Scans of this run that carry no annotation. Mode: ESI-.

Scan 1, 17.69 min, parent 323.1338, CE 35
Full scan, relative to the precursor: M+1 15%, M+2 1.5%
m/e|Relative intensity
113.083|100.00
119.066|97.90
143.096|69.82
101.112|68.85
161.123|63.13
178.879|33.06
130.964|30.62
149.049|13.92
125.044|11.49

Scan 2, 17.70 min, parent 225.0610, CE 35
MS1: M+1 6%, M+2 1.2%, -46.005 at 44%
m/e|Relative intensity
178.997|100.00

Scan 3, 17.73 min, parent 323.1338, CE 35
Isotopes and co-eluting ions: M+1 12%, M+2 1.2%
m/e|Relative intensity
119.054|100.00
113.065|92.24
101.016|71.00
143.078|59.81
160.968|57.28
179.078|29.61
130.951|29.42
148.972|13.16
124.986|6.94
244.129|4.43
278.882|4.39
95.089|4.33
96.962|4.28

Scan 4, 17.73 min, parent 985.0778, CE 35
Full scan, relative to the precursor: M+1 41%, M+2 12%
m/e|Relative intensity
966.629|100.00
948.662|72.46
904.773|68.46
922.936|26.54
735.015|23.71
752.866|22.60
886.850|17.02
930.776|15.72
737.010|10.07

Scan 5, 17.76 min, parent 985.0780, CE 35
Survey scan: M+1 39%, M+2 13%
m/e|Relative intensity
966.592|100.00
948.690|65.33
904.748|59.18
752.828|26.98
922.778|22.20
734.994|19.71
886.788|17.70
930.793|16.94
737.026|9.41
435.053|4.61

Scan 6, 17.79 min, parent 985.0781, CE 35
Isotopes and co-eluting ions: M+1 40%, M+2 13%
m/e|Relative intensity
966.694|100.00
948.702|81.20
904.854|70.26
752.833|28.03
922.803|26.05
735.030|23.10
930.744|22.62
886.834|20.56
966.088|17.49
736.992|11.41

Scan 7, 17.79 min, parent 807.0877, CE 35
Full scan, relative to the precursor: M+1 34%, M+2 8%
m/e|Relative intensity
688.975|100.00
632.838|30.74
670.922|23.22
475.102|19.60
630.884|19.51
522.997|19.25
644.903|18.12
746.898|17.59
463.021|13.96
613.004|9.74
706.802|9.13
493.096|8.71
788.794|8.56
778.879|8.09
661.028|8.01
678.895|7.53
519.020|7.31
301.089|6.92

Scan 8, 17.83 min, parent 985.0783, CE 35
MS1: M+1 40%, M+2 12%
m/e|Relative intensity
966.854|100.00
948.655|81.25
904.885|80.47
752.879|37.26
922.874|26.44
966.252|25.34
734.919|24.82
930.705|19.02
886.878|18.82
736.934|10.64
435.046|4.28

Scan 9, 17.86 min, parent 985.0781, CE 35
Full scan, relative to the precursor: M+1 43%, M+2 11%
m/e|Relative intensity
966.791|100.00
904.846|68.75
948.698|68.12
752.880|28.27
734.933|24.51
922.981|21.29
930.834|17.26
886.832|14.83
966.053|13.49
737.044|9.55

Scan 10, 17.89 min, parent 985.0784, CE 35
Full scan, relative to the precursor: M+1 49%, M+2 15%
m/e|Relative intensity
966.657|100.00
904.816|66.55
948.851|63.72
922.872|26.17
753.090|22.33
735.081|20.25
886.824|19.02
930.819|15.41
948.202|8.80
737.067|8.46
752.481|6.65
435.154|4.43
904.215|4.07
912.803|4.03

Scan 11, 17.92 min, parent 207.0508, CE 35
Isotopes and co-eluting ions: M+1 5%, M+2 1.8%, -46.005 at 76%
m/e|Relative intensity
161.073|100.00
173.142|36.77
74.108|12.70

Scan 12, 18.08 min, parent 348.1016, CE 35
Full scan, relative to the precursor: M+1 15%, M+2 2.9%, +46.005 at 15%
m/e|Relative intensity
207.055|100.00
304.038|84.47

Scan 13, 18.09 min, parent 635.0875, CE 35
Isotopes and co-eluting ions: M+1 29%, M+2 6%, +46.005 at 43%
m/e|Relative intensity
465.045|100.00
483.019|15.04
421.069|7.77
313.136|4.04

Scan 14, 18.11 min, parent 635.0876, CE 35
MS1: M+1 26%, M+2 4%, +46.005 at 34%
m/e|Relative intensity
464.993|100.00
483.005|16.88
421.070|8.09
313.081|4.38

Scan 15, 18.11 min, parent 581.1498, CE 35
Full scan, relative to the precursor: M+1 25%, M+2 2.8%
m/e|Relative intensity
461.025|100.00
490.927|85.74
371.154|61.23
401.053|59.77
431.106|29.44
563.169|20.74
473.026|17.74
443.199|13.06
419.168|11.94
239.121|8.26
521.142|7.34
503.123|6.93
269.200|6.88
329.129|5.58
209.202|5.20
299.161|4.36

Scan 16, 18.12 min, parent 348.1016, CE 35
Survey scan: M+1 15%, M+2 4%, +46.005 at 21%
m/e|Relative intensity
207.082|100.00
304.036|76.71

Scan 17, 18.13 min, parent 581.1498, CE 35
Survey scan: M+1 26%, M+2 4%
m/e|Relative intensity
461.009|100.00
490.989|80.71
401.059|66.89
371.059|56.01
431.049|27.93
563.110|24.72
473.064|17.33
443.011|13.56
419.102|10.34
503.069|8.40
269.177|7.71
239.152|7.56
521.020|6.62
329.196|5.25
299.070|4.75
209.151|4.70
545.034|4.11

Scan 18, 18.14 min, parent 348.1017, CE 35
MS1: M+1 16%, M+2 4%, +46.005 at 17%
m/e|Relative intensity
207.087|100.00
304.048|85.30

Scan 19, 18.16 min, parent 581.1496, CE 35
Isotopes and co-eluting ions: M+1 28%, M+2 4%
m/e|Relative intensity
461.027|100.00
491.095|80.27
401.061|70.95
371.075|62.65
431.047|30.49
562.979|25.17
473.026|20.72
443.186|13.65
419.221|12.00
503.018|9.56
521.067|8.40
239.193|7.82
490.477|6.07
269.213|5.87
329.068|5.00
209.148|4.92
299.171|4.17
545.055|4.14

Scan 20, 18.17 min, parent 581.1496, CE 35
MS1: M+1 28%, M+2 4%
m/e|Relative intensity
462.027|100.00
492.105|77.78
402.080|63.72
372.095|51.22
564.098|34.42
491.317|27.73
432.127|27.34
461.082|24.84
401.071|24.55
371.063|16.58
443.812|13.46
474.250|13.12
522.018|11.61
420.052|11.44
504.133|9.56
473.579|8.64
431.043|8.48
419.173|5.03

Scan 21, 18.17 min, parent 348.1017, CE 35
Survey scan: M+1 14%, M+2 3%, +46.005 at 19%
m/e|Relative intensity
207.122|100.00
304.080|88.38

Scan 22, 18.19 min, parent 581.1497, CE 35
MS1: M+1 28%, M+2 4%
m/e|Relative intensity
460.998|100.00
490.950|79.30
401.070|69.04
371.078|59.96
431.079|29.05
563.109|23.10
473.070|19.54
443.132|13.24
419.187|11.21
503.165|8.67
239.112|8.06
521.034|7.55
269.212|7.35
329.158|5.69
209.209|4.89
299.195|4.06

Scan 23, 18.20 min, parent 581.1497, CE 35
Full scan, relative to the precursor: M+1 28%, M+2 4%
m/e|Relative intensity
462.009|100.00
492.088|88.09
402.038|64.11
372.144|50.88
564.142|41.04
461.257|34.84
432.054|33.33
371.090|25.51
491.193|23.60
474.071|21.18
401.096|20.29
444.089|16.66
522.158|12.59
420.194|12.27
419.161|8.19
503.986|7.67
431.022|7.53
269.159|6.33

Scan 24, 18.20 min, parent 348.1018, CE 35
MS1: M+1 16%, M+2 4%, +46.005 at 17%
m/e|Relative intensity
207.004|100.00
304.065|84.52

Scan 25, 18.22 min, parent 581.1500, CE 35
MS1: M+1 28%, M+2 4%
m/e|Relative intensity
461.026|100.00
491.026|84.08
401.078|68.36
371.104|58.50
431.129|28.66
563.118|22.80
473.098|17.36
419.183|13.46
443.044|12.52
503.075|7.62
521.138|6.90
239.100|6.26
269.126|6.26
329.045|5.37
209.196|4.19

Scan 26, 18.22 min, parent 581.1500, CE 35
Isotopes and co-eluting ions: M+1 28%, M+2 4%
m/e|Relative intensity
492.057|100.00
462.194|90.67
402.161|65.72
461.460|51.86
372.133|47.90
564.079|42.58
432.188|24.54
371.029|23.21
491.112|21.74
401.011|21.57
474.043|17.71
444.155|15.09
522.035|14.90
420.111|13.46
431.263|13.00
504.021|11.45
419.141|7.05
239.138|5.82

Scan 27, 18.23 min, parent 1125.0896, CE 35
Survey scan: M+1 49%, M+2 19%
m/e|Relative intensity
1106.766|100.00
970.829|53.03
988.799|25.12
456.984|10.32
474.995|6.94

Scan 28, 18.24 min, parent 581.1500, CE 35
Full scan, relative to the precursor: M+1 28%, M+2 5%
m/e|Relative intensity
461.077|100.00
491.010|80.86
401.038|70.02
371.063|63.53
431.072|29.91
562.962|21.73
473.067|18.63
443.069|12.95
419.112|11.47
239.147|9.03
503.032|8.37
269.130|6.84
329.089|6.60
521.198|5.96
209.079|4.14

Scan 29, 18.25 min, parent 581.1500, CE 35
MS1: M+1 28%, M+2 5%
m/e|Relative intensity
462.034|100.00
492.073|90.28
402.082|65.28
372.122|42.87
564.065|32.35
432.116|25.95
401.081|23.83
461.008|23.25
371.086|21.70
474.112|21.40
490.966|15.55
420.083|15.47
444.158|14.67
431.085|9.75
504.163|9.03
522.193|8.39
269.173|6.26
239.091|5.97

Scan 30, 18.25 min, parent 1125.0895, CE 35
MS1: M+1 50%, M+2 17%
m/e|Relative intensity
1106.780|100.00
970.788|49.71
988.949|25.27
457.107|9.90
475.014|6.99

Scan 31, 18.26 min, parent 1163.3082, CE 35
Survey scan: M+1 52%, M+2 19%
m/e|Relative intensity
1123.224|100.00
726.679|70.51
571.969|54.83
1002.939|50.34
1130.917|40.67
992.678|34.47
1115.057|29.59
1133.306|27.56
1131.994|25.37
707.097|25.32
933.564|23.03

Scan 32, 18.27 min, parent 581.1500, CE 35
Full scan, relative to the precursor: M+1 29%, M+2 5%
m/e|Relative intensity
461.050|100.00
491.048|81.88
401.035|71.39
371.067|57.28
431.155|28.44
563.098|24.16
473.085|20.94
443.171|13.57
419.187|10.29
503.140|8.95
239.091|7.36
521.039|7.10
269.184|5.92
329.256|5.39
209.189|4.86
545.057|4.40

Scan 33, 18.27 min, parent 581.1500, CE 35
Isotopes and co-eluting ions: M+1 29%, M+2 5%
m/e|Relative intensity
462.167|100.00
492.078|89.06
402.136|74.51
372.123|55.91
461.238|33.25
564.145|32.86
432.073|31.57
401.175|29.00
491.209|26.54
371.060|23.41
474.070|20.83
444.237|18.24
504.235|10.86
420.247|10.85
431.221|9.04
522.175|9.00
419.045|7.59
269.038|7.05

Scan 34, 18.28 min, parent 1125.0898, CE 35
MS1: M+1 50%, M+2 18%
m/e|Relative intensity
1106.840|100.00
970.913|53.61
988.819|27.93
457.000|9.93
475.094|7.23

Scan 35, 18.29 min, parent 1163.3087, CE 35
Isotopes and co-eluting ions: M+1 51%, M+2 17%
m/e|Relative intensity
933.688|100.00
1130.876|39.01
1017.587|32.81
1132.555|28.74
1144.855|22.63
1047.163|22.62

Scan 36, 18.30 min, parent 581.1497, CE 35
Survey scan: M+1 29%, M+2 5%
m/e|Relative intensity
460.968|100.00
490.967|78.71
401.062|69.97
371.140|62.70
431.129|30.98
562.994|24.80
473.040|15.80
443.065|12.72
419.122|11.28
503.083|8.16
521.098|7.77
269.189|7.21
239.205|7.10
209.130|5.82
299.125|5.65
329.103|5.56

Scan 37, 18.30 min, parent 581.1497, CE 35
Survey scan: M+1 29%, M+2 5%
m/e|Relative intensity
462.056|100.00
492.001|87.40
402.030|60.45
372.069|45.04
563.968|30.59
432.191|27.98
461.077|23.62
474.119|21.08
491.154|17.70
371.081|17.35
401.012|17.21
444.065|11.83
420.131|10.88
431.191|8.83
504.049|8.72
522.184|7.10
419.127|5.28
239.086|5.09

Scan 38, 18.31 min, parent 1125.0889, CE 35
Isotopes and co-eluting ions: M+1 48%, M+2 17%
m/e|Relative intensity
1106.792|100.00
970.803|50.59
988.768|27.47
457.058|10.16
475.064|7.19

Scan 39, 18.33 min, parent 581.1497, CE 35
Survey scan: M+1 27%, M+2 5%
m/e|Relative intensity
460.998|100.00
490.982|81.69
401.109|68.26
371.048|61.33
431.138|29.22
563.028|24.11
473.121|20.14
419.059|12.38
443.071|12.21
503.042|8.36
239.122|8.15
269.072|7.00
521.072|5.82
329.103|5.80
209.145|5.00
545.028|4.66
299.169|4.14

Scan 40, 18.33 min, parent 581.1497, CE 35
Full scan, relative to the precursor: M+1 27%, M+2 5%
m/e|Relative intensity
462.058|100.00
492.058|99.27
402.188|67.19
372.053|49.71
564.182|36.62
432.144|33.89
461.233|32.45
401.089|27.22
371.024|25.02
474.171|20.53
491.007|14.26
444.192|13.38
420.256|12.74
431.159|12.30
504.174|12.27
522.110|8.77
239.172|6.88
419.169|6.88

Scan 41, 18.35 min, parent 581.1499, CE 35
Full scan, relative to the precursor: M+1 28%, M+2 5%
m/e|Relative intensity
461.003|100.00
491.070|83.50
401.049|70.07
371.074|58.40
431.064|31.54
563.044|22.88
473.125|16.72
443.066|15.26
419.183|12.55
503.042|9.31
239.129|7.82
269.104|6.90
521.094|6.68
329.193|5.26
209.069|5.18
545.031|4.21
299.042|4.20

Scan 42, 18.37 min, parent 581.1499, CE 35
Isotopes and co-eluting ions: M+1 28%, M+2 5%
m/e|Relative intensity
492.039|100.00
462.134|99.22
402.057|79.54
372.079|54.35
461.219|46.00
564.105|34.23
432.157|33.37
401.000|29.27
371.044|26.22
491.124|23.00
474.034|22.23
444.203|15.72
420.204|14.34
419.149|11.15
504.083|10.88
431.105|10.22
522.158|8.83
239.149|6.71

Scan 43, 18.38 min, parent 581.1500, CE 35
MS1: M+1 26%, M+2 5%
m/e|Relative intensity
460.964|100.00
490.976|86.13
401.122|69.48
370.994|60.25
431.071|27.49
563.059|22.56
473.170|18.29
443.058|11.60
418.992|10.03
503.146|9.07
239.130|8.56
269.164|7.76
521.136|6.90
329.160|5.09
299.170|4.75

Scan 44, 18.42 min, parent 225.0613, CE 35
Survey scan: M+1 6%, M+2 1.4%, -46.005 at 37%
m/e|Relative intensity
178.956|100.00

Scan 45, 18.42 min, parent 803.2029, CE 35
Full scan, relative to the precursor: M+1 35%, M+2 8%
m/e|Relative intensity
465.041|100.00
345.125|14.78
785.250|7.14

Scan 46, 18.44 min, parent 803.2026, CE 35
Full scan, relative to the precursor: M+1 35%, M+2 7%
m/e|Relative intensity
465.043|100.00
345.094|20.35

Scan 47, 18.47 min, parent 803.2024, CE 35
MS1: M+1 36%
m/e|Relative intensity
465.022|100.00
344.827|15.91
235.061|5.46

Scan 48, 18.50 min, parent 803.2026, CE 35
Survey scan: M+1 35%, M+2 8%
m/e|Relative intensity
465.098|100.00
345.150|21.23
235.118|5.43
788.821|4.07

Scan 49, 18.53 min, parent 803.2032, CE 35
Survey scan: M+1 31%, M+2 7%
m/e|Relative intensity
465.055|100.00
345.106|29.64
784.784|20.02
275.274|5.25
786.250|5.04
759.113|4.60
327.134|4.51
234.984|4.13

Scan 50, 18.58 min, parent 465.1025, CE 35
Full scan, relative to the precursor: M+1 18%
m/e|Relative intensity
345.046|100.00
375.021|9.98
167.100|4.87
447.164|4.50
235.159|4.38
355.092|4.12

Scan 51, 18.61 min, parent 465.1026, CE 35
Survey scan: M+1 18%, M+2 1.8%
m/e|Relative intensity
344.986|100.00
375.104|10.05
447.028|5.40
167.051|5.26
235.055|5.03
451.104|4.10

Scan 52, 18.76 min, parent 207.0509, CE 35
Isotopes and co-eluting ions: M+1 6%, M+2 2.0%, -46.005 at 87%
m/e|Relative intensity
160.996|100.00
173.133|29.03
74.097|11.90
162.989|5.69

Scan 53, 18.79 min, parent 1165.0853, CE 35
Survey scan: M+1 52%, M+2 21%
m/e|Relative intensity
1120.826|100.00
1102.641|84.77
1146.805|59.08
1128.667|36.50
733.206|30.96
950.577|27.34
876.634|25.56
947.952|23.72
1039.222|17.71
470.996|17.54
517.423|16.88
1066.290|15.16
1119.409|11.99
514.826|11.98
843.038|11.98
995.641|11.19
1146.043|8.78
697.324|7.31

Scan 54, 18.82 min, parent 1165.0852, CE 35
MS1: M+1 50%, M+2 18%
m/e|Relative intensity
1103.062|100.00
1120.786|92.63
470.883|78.37
948.891|51.22
1132.913|35.89
1101.974|32.50
427.192|26.25
597.425|20.00
1111.158|18.09
1054.394|15.23
1077.152|13.34
515.109|13.33
931.302|12.38
1070.860|12.38
1146.718|12.37
558.326|9.55
803.173|9.55
395.201|9.53

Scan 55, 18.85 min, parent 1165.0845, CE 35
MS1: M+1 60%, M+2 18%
m/e|Relative intensity
1120.965|100.00
948.724|64.16
1146.490|30.37
1133.079|16.53
932.725|13.99
1088.510|12.05
1128.291|12.05
822.871|10.74
1052.790|10.05
1103.036|9.36
470.935|8.31
427.225|7.64
1004.808|6.41
1071.186|6.38
1038.933|4.49

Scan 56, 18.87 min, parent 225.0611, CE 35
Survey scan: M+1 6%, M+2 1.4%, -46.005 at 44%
m/e|Relative intensity
178.975|100.00

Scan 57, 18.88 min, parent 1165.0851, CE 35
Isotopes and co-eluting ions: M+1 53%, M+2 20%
m/e|Relative intensity
1146.594|100.00
1120.892|97.66
1102.740|62.21
1084.708|31.15
950.965|29.93
1074.781|26.00
1143.277|24.52
1070.801|20.59
808.725|19.34
1128.516|18.60
731.144|17.11
875.655|16.38
1088.719|14.95
949.164|14.11
930.903|13.43
470.941|13.42
522.780|13.24
383.297|11.18

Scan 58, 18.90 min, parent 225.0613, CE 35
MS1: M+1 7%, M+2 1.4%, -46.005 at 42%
m/e|Relative intensity
178.951|100.00

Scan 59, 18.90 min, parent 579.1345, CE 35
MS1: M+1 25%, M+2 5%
m/e|Relative intensity
489.089|100.00
459.135|32.28
399.215|20.53
519.115|18.90
561.067|15.34
369.208|14.26
471.098|7.98
429.170|6.17

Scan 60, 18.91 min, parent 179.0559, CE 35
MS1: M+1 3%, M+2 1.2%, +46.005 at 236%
m/e|Relative intensity
160.956|100.00
89.042|48.61
143.095|45.68
118.948|23.10
131.069|11.05
87.080|10.22
113.097|10.11
148.963|5.96
159.088|5.26
135.068|4.54
101.074|4.09

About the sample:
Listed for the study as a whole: Jatropha curcas, blank sample
Mass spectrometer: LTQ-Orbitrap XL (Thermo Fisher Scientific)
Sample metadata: isolate: KDRI2022_SE15_JC0002; organism: Jatropha curcas; tissue: fruit; dev stage: stage 2
Project: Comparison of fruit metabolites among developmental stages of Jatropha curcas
